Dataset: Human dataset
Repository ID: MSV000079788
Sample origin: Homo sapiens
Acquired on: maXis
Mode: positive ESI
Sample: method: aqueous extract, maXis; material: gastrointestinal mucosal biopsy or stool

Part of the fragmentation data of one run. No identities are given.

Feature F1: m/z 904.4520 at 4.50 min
- over 50%: 551.320
- 20 to 50%: 129.103 / 239.155 / 357.212 / 454.269 / 552.323
- 5 to 20%: 175.117 / 226.114 / 297.190 / 303.096 / 323.172 / 380.135 / 381.154 / 477.199 / 605.278 / 622.051 / 738.392 / 786.414

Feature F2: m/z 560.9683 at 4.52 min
- over 50%: 188.071
- 20 to 50%: 110.070 / 237.133
- 5 to 20%: 129.102 / 146.060 / 159.090 / 166.061 / 189.073 / 205.097 / 209.138 / 220.108 / 226.158 / 238.135 / 251.150 / 318.184 / 350.217 / 351.221 / 373.179

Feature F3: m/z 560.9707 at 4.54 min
- over 50%: 188.072
- 20 to 50%: 129.103 / 146.060 / 159.092 / 166.060 / 205.097 / 209.137 / 220.112 / 226.120 / 237.135 / 356.150 / 380.194
- 5 to 20%: 120.083 / 130.059 / 136.079 / 144.080 / 171.110 / 187.110

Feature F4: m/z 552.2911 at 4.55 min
- over 50%: 120.080
- 20 to 50%: 110.072 / 152.054
- 5 to 20%: 125.070 / 129.125 / 136.060 / 176.118 / 182.086 / 208.111 / 213.124 / 236.119 / 237.133 / 241.139 / 269.164 / 275.185 / 444.820 / 457.898 / 528.167

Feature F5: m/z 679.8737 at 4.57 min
- over 50%: 129.102 / 136.076 / 227.105
- 20 to 50%: 120.080 / 155.081 / 169.134 / 193.097 / 217.136 / 226.118 / 283.127 / 304.166 / 311.205 / 339.199 / 389.254 / 437.211 / 566.362 / 622.027
- 5 to 20%: 575.234

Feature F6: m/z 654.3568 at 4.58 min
- over 50%: 129.103 / 136.077 / 155.083 / 182.080 / 336.157
- 20 to 50%: 110.071 / 120.079 / 141.106 / 169.135 / 183.145 / 197.127 / 226.121 / 239.105 / 266.121 / 304.161 / 339.206 / 389.254 / 401.213

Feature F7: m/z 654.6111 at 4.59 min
- over 50%: 129.102 / 136.076 / 336.154
- 20 to 50%: 155.081 / 182.082 / 199.107 / 227.103 / 242.188 / 304.166 / 311.204 / 337.155 / 339.204 / 389.252
- 5 to 20%: 136.057 / 174.096 / 209.095 / 239.105 / 305.168

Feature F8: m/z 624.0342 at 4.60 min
- over 50%: 622.029
- 5 to 20%: 477.989 / 540.006
- up to 5%: 558.016

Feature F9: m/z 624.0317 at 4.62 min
- over 50%: 622.029
- 5 to 20%: 477.988 / 540.005
- up to 5%: 558.015

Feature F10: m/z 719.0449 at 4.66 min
- over 50%: 129.102 / 227.103
- 20 to 50%: 101.069 / 136.073 / 185.094 / 186.086 / 187.070 / 187.144 / 197.125 / 199.108 / 213.082 / 226.115 / 244.094 / 339.212 / 341.141 / 517.248
- 5 to 20%: 327.204 / 355.139

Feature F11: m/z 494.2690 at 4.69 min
- over 50%: 494.270
- 20 to 50%: 129.103 / 133.083 / 491.768
- 5 to 20%: 144.076 / 159.077 / 171.116 / 177.113 / 183.076 / 186.131 / 220.110 / 226.156 / 228.182 / 256.177 / 301.123 / 437.232 / 491.260 / 492.255

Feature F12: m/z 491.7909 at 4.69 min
- over 50%: 127.089 / 129.105 / 133.089 / 152.065 / 177.113 / 211.095 / 237.132 / 312.206 / 331.210
- 20 to 50%: 121.067 / 142.107 / 166.088 / 183.168 / 184.154 / 263.152 / 269.112 / 317.065 / 448.277

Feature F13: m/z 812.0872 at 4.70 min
- over 50%: 129.106 / 199.112 / 227.109
- 20 to 50%: 155.087 / 183.154 / 430.206
- 5 to 20%: 130.109 / 170.142 / 204.103 / 210.163 / 211.147 / 213.094 / 226.124 / 228.179 / 242.120 / 401.196 / 419.206 / 547.303

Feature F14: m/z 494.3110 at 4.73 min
- over 50%: 133.091
- 20 to 50%: 129.106 / 136.079 / 177.118 / 313.216 / 314.219 / 403.811
- 5 to 20%: 102.071 / 111.073 / 115.096 / 124.084 / 130.104 / 146.097 / 155.105 / 193.115 / 214.092 / 294.282 / 374.193

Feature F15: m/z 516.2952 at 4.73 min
- over 50%: 516.295
- 5 to 20%: 133.091 / 144.081 / 159.096 / 174.078 / 177.118 / 513.293 / 513.793 / 514.295
- up to 5%: 120.081 / 130.070 / 136.079 / 160.098 / 166.092 / 331.176 / 436.242 / 444.280 / 500.668

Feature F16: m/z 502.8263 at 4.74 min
- over 50%: 133.090 / 177.117
- 20 to 50%: 146.094 / 152.152 / 168.110 / 199.105 / 221.146
- 5 to 20%: 102.069 / 111.079 / 124.083 / 144.079 / 175.094 / 191.118 / 246.128 / 268.927 / 316.178 / 347.924 / 391.212

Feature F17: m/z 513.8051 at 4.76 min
- over 50%: 129.103 / 133.088 / 144.077 / 177.109 / 186.125
- 20 to 50%: 89.056 / 103.056 / 110.067 / 130.065 / 152.054 / 154.074 / 170.055 / 193.083 / 225.134 / 353.207 / 365.148 / 428.920 / 460.778

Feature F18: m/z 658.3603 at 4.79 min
- over 50%: 129.102 / 227.102 / 242.188 / 336.152
- 20 to 50%: 120.082 / 136.074 / 155.082 / 182.085 / 185.093 / 199.107 / 226.117 / 230.150 / 245.123 / 323.249 / 329.221 / 389.252 / 467.294 / 548.362

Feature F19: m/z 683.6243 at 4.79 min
- over 50%: 129.102 / 136.074 / 389.259
- 20 to 50%: 110.072 / 120.063 / 127.087 / 155.079 / 169.133 / 197.127 / 199.107 / 217.134 / 227.102 / 242.185 / 245.131 / 311.205 / 318.157 / 437.195 / 622.033

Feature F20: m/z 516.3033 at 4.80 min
- over 50%: 133.086 / 177.113
- 20 to 50%: 102.068 / 120.083 / 124.084 / 146.091 / 155.099 / 175.095 / 233.166
- 5 to 20%: 131.073 / 134.094 / 142.041 / 199.124 / 211.109 / 239.142 / 266.157 / 443.756 / 513.270

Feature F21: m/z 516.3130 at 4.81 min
- over 50%: 133.086
- 20 to 50%: 102.067 / 124.080 / 177.111
- 5 to 20%: 93.072 / 110.074 / 120.083 / 146.099 / 155.097 / 184.102 / 209.147 / 226.115 / 315.170 / 352.808 / 394.129 / 406.201 / 463.250 / 513.775

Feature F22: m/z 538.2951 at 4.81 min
- over 50%: 538.296
- 5 to 20%: 133.086 / 177.115 / 221.138 / 535.290 / 535.786
- up to 5%: 110.071 / 120.086 / 144.075 / 166.093 / 174.070 / 188.105 / 233.165 / 265.159 / 331.168 / 347.174 / 428.256 / 536.272

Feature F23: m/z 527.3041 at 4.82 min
- over 50%: 133.086 / 177.115
- 20 to 50%: 102.068 / 144.076 / 221.142
- 5 to 20%: 54.037 / 110.070 / 124.079 / 131.068 / 134.089 / 155.102 / 178.121 / 188.107 / 197.134 / 199.091 / 282.140 / 331.170 / 428.188

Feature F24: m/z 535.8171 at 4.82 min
- over 50%: 133.088
- 20 to 50%: 120.078 / 144.077 / 166.090 / 177.113 / 233.076 / 233.167 / 251.125 / 252.123 / 296.156
- 5 to 20%: 129.102 / 134.089 / 145.085 / 165.099 / 195.132 / 203.078 / 277.101 / 394.718

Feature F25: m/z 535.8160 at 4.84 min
- over 50%: 133.085 / 177.111
- 20 to 50%: 120.079 / 124.083 / 144.077 / 146.091 / 155.098 / 158.094 / 207.054 / 221.136 / 233.169 / 446.273
- 5 to 20%: 102.067 / 158.062 / 235.112 / 251.121 / 335.194 / 428.231

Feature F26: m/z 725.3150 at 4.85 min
- over 50%: 104.053 / 245.095 / 413.177
- 20 to 50%: 129.103 / 189.088 / 199.105 / 217.087 / 219.141 / 231.114 / 277.114 / 300.129 / 316.167 / 318.151 / 344.161 / 431.197 / 494.974 / 681.094
- 5 to 20%: 156.106

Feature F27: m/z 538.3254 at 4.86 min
- over 50%: 133.087 / 177.111
- 20 to 50%: 102.068 / 124.081 / 146.092
- 5 to 20%: 87.046 / 113.058 / 115.077 / 120.079 / 134.090 / 155.097 / 157.860 / 261.164 / 284.131 / 365.989 / 479.321 / 489.286 / 534.348

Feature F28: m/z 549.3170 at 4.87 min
- over 50%: 133.085 / 177.111
- 20 to 50%: 144.076
- 5 to 20%: 102.066 / 120.081 / 122.068 / 124.081 / 134.090 / 155.099 / 166.089 / 178.115 / 188.104 / 221.136 / 265.164 / 305.157 / 419.230 / 463.250 / 479.295

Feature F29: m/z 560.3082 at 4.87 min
- over 50%: 560.307
- 5 to 20%: 133.086 / 144.076 / 177.111 / 557.295 / 557.801
- up to 5%: 120.083 / 129.103 / 166.089 / 175.094 / 189.039 / 221.137 / 227.174 / 233.070 / 265.167 / 523.266 / 535.285 / 558.788

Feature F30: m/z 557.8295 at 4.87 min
- over 50%: 133.086 / 144.076 / 177.111
- 20 to 50%: 166.089 / 201.121 / 221.139
- 5 to 20%: 136.072 / 178.118 / 199.181 / 213.122 / 227.177 / 287.149 / 305.159 / 309.193 / 349.189 / 419.214 / 447.263 / 474.732

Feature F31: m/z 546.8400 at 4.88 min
- over 50%: 133.085 / 177.113
- 20 to 50%: 102.068 / 144.076 / 166.089 / 221.139
- 5 to 20%: 124.081 / 131.071 / 134.090 / 146.094 / 152.052 / 155.095 / 159.094 / 237.132 / 265.162 / 375.202 / 479.245 / 483.301

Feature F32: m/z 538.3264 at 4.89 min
- over 50%: 133.087
- 20 to 50%: 102.068 / 120.083 / 124.081 / 134.089 / 177.111
- 5 to 20%: 105.060 / 155.101 / 169.097 / 178.116 / 185.094 / 185.164 / 205.148 / 211.150 / 313.204 / 407.232 / 440.166 / 473.305

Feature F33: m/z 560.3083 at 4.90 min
- over 50%: 560.308
- 5 to 20%: 102.072 / 120.082 / 129.106 / 133.087 / 136.062 / 144.077 / 177.112 / 199.089 / 221.132 / 557.297 / 557.797 / 558.296
- up to 5%: 103.053 / 124.082 / 201.119 / 249.903 / 333.686

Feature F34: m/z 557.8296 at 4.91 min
- over 50%: 133.086 / 177.113
- 20 to 50%: 102.067 / 110.071 / 124.083 / 134.093 / 144.078 / 146.094 / 155.097 / 199.182
- 5 to 20%: 111.071 / 129.106 / 166.089 / 175.095 / 188.105 / 196.091 / 212.148 / 227.173

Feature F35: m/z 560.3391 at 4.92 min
- over 50%: 133.086
- 20 to 50%: 102.068 / 124.080 / 177.113
- 5 to 20%: 59.015 / 110.068 / 111.074 / 131.071 / 134.089 / 144.079 / 146.094 / 155.098 / 164.109 / 175.099 / 178.114 / 188.101 / 221.137 / 558.289

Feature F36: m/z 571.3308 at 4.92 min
- over 50%: 133.087 / 144.077 / 177.114
- 20 to 50%: 166.090 / 188.103 / 221.139
- 5 to 20%: 102.067 / 110.072 / 120.082 / 124.082 / 129.100 / 155.099 / 175.097 / 178.115 / 265.164 / 393.212 / 419.220 / 523.274

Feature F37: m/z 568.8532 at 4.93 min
- over 50%: 133.086 / 177.112
- 20 to 50%: 124.080 / 144.077 / 155.100 / 166.092 / 188.105 / 221.137
- 5 to 20%: 102.067 / 110.071 / 120.082 / 131.071 / 133.109 / 134.088 / 146.089 / 265.160 / 287.147 / 309.194

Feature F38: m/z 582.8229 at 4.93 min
- over 50%: 582.824
- 5 to 20%: 133.086 / 144.077 / 166.092 / 177.113 / 221.139 / 579.303 / 579.816
- up to 5%: 115.086 / 120.080 / 199.089 / 287.149 / 391.204 / 425.226 / 435.223 / 476.007 / 579.245 / 580.324

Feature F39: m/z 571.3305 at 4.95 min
- over 50%: 120.080 / 133.085 / 144.076 / 177.113
- 20 to 50%: 102.068 / 110.074 / 124.079 / 199.101 / 209.142 / 219.124 / 221.139 / 235.113
- 5 to 20%: 89.059 / 130.105 / 164.117 / 188.105 / 237.131 / 265.168

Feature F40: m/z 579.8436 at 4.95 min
- over 50%: 133.085 / 144.079 / 177.112
- 20 to 50%: 166.092
- 5 to 20%: 102.065 / 121.093 / 129.099 / 136.067 / 155.098 / 156.101 / 175.097 / 178.120 / 188.102 / 213.087 / 243.114 / 277.097 / 557.273 / 557.875

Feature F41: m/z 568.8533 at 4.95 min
- over 50%: 133.086 / 177.112
- 20 to 50%: 110.070 / 120.081 / 124.080 / 134.091 / 144.077 / 221.136 / 233.166
- 5 to 20%: 102.065 / 129.102 / 159.089 / 166.090 / 183.148 / 199.067 / 199.094 / 210.158 / 237.127

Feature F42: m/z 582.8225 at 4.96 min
- over 50%: 133.086 / 582.821
- 20 to 50%: 102.067 / 155.099 / 177.113
- 5 to 20%: 110.068 / 113.063 / 124.082 / 129.103 / 133.114 / 146.094 / 168.104 / 169.098 / 175.099 / 178.116 / 181.062 / 188.101 / 221.138

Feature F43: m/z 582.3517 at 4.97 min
- over 50%: 133.086 / 177.112
- 20 to 50%: 102.068 / 124.081 / 155.099
- 5 to 20%: 111.073 / 115.075 / 129.103 / 131.072 / 142.090 / 144.078 / 146.094 / 175.095 / 178.115 / 221.140 / 463.258 / 579.315 / 579.809

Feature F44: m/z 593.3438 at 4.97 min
- over 50%: 133.086 / 144.077 / 177.113
- 20 to 50%: 102.067 / 124.081 / 166.091 / 188.105 / 221.138
- 5 to 20%: 117.091 / 131.070 / 134.088 / 155.097 / 178.119 / 283.170 / 287.143 / 393.210 / 435.213 / 525.277

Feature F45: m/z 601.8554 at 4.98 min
- over 50%: 133.086 / 144.077 / 177.113
- 20 to 50%: 166.090 / 188.105
- 5 to 20%: 89.060 / 102.067 / 113.059 / 146.092 / 155.099 / 199.095 / 221.140 / 232.129 / 277.092 / 375.196 / 507.283 / 523.277 / 525.290

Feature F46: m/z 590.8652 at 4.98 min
- over 50%: 133.086 / 177.112
- 20 to 50%: 102.066 / 144.078 / 166.091
- 5 to 20%: 124.081 / 131.070 / 134.090 / 146.093 / 155.100 / 188.103 / 199.103 / 199.125 / 221.138 / 331.170 / 375.197 / 437.225 / 507.275

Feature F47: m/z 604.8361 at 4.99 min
- over 50%: 604.837
- 5 to 20%: 133.086 / 144.077 / 177.113
- up to 5%: 156.074 / 166.090 / 178.116 / 188.104 / 210.113 / 221.136 / 240.113 / 284.179 / 331.179 / 526.290 / 601.325 / 601.823 / 602.334 / 603.331

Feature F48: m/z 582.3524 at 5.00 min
- over 50%: 102.067 / 133.085
- 20 to 50%: 124.081 / 146.092 / 155.099 / 177.112
- 5 to 20%: 113.038 / 130.105 / 131.069 / 136.066 / 168.111 / 175.095 / 178.117 / 221.139 / 225.093 / 538.667 / 579.320 / 580.318

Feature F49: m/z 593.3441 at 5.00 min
- over 50%: 133.086 / 144.077 / 177.113
- 20 to 50%: 188.102
- 5 to 20%: 102.067 / 120.080 / 124.077 / 129.101 / 134.089 / 153.079 / 155.101 / 166.090 / 178.114 / 195.102 / 221.137 / 287.150 / 303.135 / 507.273

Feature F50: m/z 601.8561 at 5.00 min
- over 50%: 133.086 / 144.077 / 166.089
- 20 to 50%: 177.112
- 5 to 20%: 102.069 / 124.079 / 129.102 / 134.090 / 146.089 / 155.098 / 175.093 / 188.105 / 210.114 / 213.092 / 265.157 / 375.199 / 481.278 / 579.811

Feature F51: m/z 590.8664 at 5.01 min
- over 50%: 133.086 / 177.112
- 20 to 50%: 102.067 / 144.078
- 5 to 20%: 124.083 / 129.105 / 134.090 / 159.106 / 166.091 / 175.098 / 188.104 / 199.123 / 201.123 / 221.138 / 239.146 / 242.111 / 353.216 / 419.248

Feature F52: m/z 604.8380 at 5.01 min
- over 50%: 133.086 / 604.835
- 20 to 50%: 102.067 / 124.081 / 177.112
- 5 to 20%: 110.070 / 113.060 / 134.088 / 136.063 / 144.076 / 146.094 / 155.099 / 166.091 / 199.124 / 221.140 / 285.892 / 464.875 / 601.823

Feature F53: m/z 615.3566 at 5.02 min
- over 50%: 133.086 / 144.076 / 177.112
- 20 to 50%: 166.091 / 221.140
- 5 to 20%: 102.067 / 117.091 / 122.063 / 124.080 / 134.088 / 155.099 / 175.097 / 178.115 / 188.101 / 210.115 / 265.163 / 287.145 / 435.216

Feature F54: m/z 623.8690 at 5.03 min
- over 50%: 622.029
- 5 to 20%: 477.989 / 540.005
- up to 5%: 558.016

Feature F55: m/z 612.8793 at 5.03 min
- over 50%: 133.086 / 177.112
- 20 to 50%: 124.081 / 144.077 / 166.090
- 5 to 20%: 102.068 / 120.080 / 131.069 / 134.089 / 146.094 / 155.101 / 168.106 / 175.095 / 178.115 / 188.103 / 210.115 / 221.138 / 309.188

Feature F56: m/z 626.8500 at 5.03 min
- over 50%: 626.850
- 5 to 20%: 133.086 / 144.077 / 166.089 / 177.112 / 188.104 / 221.136 / 624.034
- up to 5%: 145.078 / 213.125 / 232.127 / 623.042 / 623.337 / 623.841 / 624.341 / 624.835 / 625.034 / 625.335

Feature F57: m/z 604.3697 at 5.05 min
- over 50%: 133.087
- 20 to 50%: 102.068 / 124.080 / 146.095 / 177.114
- 5 to 20%: 117.092 / 131.071 / 144.078 / 155.100 / 166.098 / 168.108 / 175.097 / 178.119 / 188.106 / 199.106 / 199.126 / 200.142 / 221.142

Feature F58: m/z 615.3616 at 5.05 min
- over 50%: 133.087 / 177.115
- 20 to 50%: 144.078 / 166.091
- 5 to 20%: 102.067 / 124.082 / 129.100 / 131.071 / 134.090 / 135.099 / 155.100 / 175.101 / 178.115 / 188.104 / 221.142 / 307.140 / 375.200 / 611.317

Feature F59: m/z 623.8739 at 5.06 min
- over 50%: 622.034
- 5 to 20%: 477.993 / 540.009
- up to 5%: 558.020

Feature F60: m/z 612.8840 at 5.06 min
- over 50%: 133.087 / 177.113
- 20 to 50%: 124.082 / 144.078 / 166.090 / 188.104
- 5 to 20%: 89.059 / 102.068 / 110.073 / 111.069 / 129.104 / 134.087 / 146.094 / 155.100 / 221.139 / 283.168 / 349.189 / 567.302

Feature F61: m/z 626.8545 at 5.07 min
- over 50%: 133.087 / 626.856
- 20 to 50%: 124.081 / 144.077 / 177.114 / 624.036
- 5 to 20%: 102.069 / 131.071 / 146.096 / 155.100 / 166.092 / 175.098 / 188.105 / 199.127 / 210.119 / 221.139 / 623.041 / 623.336

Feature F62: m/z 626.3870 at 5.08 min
- over 50%: 133.088 / 177.115 / 623.040
- 20 to 50%: 102.069 / 124.083 / 155.101 / 624.043
- 5 to 20%: 111.074 / 115.078 / 131.071 / 144.079 / 146.095 / 166.091 / 168.109 / 175.098 / 178.119 / 221.141 / 541.016

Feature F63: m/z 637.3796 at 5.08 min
- over 50%: 133.088 / 177.116
- 20 to 50%: 144.078 / 166.092 / 221.140
- 5 to 20%: 102.069 / 124.082 / 134.093 / 146.093 / 155.101 / 178.118 / 179.126 / 188.104 / 199.125 / 222.144 / 265.170 / 391.203 / 613.352

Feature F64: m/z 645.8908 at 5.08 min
- over 50%: 133.088 / 144.079 / 166.092 / 177.115
- 20 to 50%: 155.102 / 188.107 / 210.119 / 221.142
- 5 to 20%: 102.067 / 117.094 / 175.095 / 232.132 / 265.165 / 287.153 / 309.194 / 375.205 / 463.257 / 644.012

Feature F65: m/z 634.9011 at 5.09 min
- over 50%: 133.088 / 177.115
- 20 to 50%: 144.079 / 221.143
- 5 to 20%: 102.069 / 122.068 / 124.083 / 131.073 / 134.091 / 146.095 / 155.101 / 166.093 / 175.097 / 178.119 / 188.105 / 199.128 / 265.167 / 375.195

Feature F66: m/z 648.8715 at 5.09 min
- over 50%: 648.872
- 5 to 20%: 133.088 / 144.079 / 166.091 / 177.114 / 188.104
- up to 5%: 134.091 / 175.100 / 178.119 / 221.141 / 227.108 / 243.123 / 265.165 / 287.144 / 331.177 / 645.367 / 645.864 / 646.372

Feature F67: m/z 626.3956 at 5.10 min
- over 50%: 133.090 / 623.049
- 20 to 50%: 102.070 / 124.084 / 177.117 / 624.051
- 5 to 20%: 113.064 / 131.074 / 144.084 / 146.098 / 155.104 / 175.101 / 221.144 / 457.003 / 477.005 / 541.025 / 622.046 / 623.360

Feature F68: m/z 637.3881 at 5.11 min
- over 50%: 133.091 / 177.117
- 20 to 50%: 144.082 / 166.093 / 221.144
- 5 to 20%: 102.071 / 124.086 / 129.104 / 134.093 / 145.083 / 155.102 / 175.101 / 177.088 / 178.121 / 188.106 / 201.122 / 283.188 / 391.207

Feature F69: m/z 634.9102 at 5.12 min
- over 50%: 133.090 / 177.117
- 20 to 50%: 102.071 / 144.082 / 146.098 / 166.094 / 188.111 / 210.129 / 221.147
- 5 to 20%: 110.072 / 111.075 / 113.069 / 131.073 / 142.095 / 155.101 / 175.099 / 222.148 / 569.318

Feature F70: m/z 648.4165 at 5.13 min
- over 50%: 133.092
- 20 to 50%: 102.071 / 124.086 / 177.120
- 5 to 20%: 111.078 / 117.096 / 134.095 / 146.099 / 155.106 / 168.113 / 221.147
- up to 5%: 89.064 / 175.103 / 199.134

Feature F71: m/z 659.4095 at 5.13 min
- over 50%: 133.092 / 177.119
- 20 to 50%: 144.083 / 166.097 / 221.147
- 5 to 20%: 102.072 / 113.065 / 124.085 / 155.105 / 175.101 / 178.124 / 188.109 / 199.103 / 199.134 / 210.125 / 232.137 / 265.176 / 287.162

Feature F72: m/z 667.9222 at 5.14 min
- over 50%: 133.092 / 144.082 / 166.096 / 177.120
- 20 to 50%: 188.111 / 210.124 / 221.147 / 622.057
- 5 to 20%: 102.071 / 117.093 / 124.087 / 131.077 / 175.103 / 178.122 / 232.138 / 265.173 / 419.239 / 435.238

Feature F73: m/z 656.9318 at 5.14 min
- over 50%: 133.091 / 177.119
- 20 to 50%: 144.083 / 166.096 / 221.146
- 5 to 20%: 102.071 / 124.086 / 131.076 / 134.096 / 155.105 / 175.104 / 188.111 / 199.130 / 265.177 / 309.206
- up to 5%: 111.075 / 115.079 / 146.100

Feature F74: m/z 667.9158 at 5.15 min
- over 50%: 133.090 / 177.118
- 20 to 50%: 144.081 / 166.095
- 5 to 20%: 102.070 / 124.085 / 146.098 / 155.106 / 175.101 / 178.121 / 188.109 / 199.130 / 210.122 / 221.145 / 232.138 / 239.153 / 391.208 / 622.048
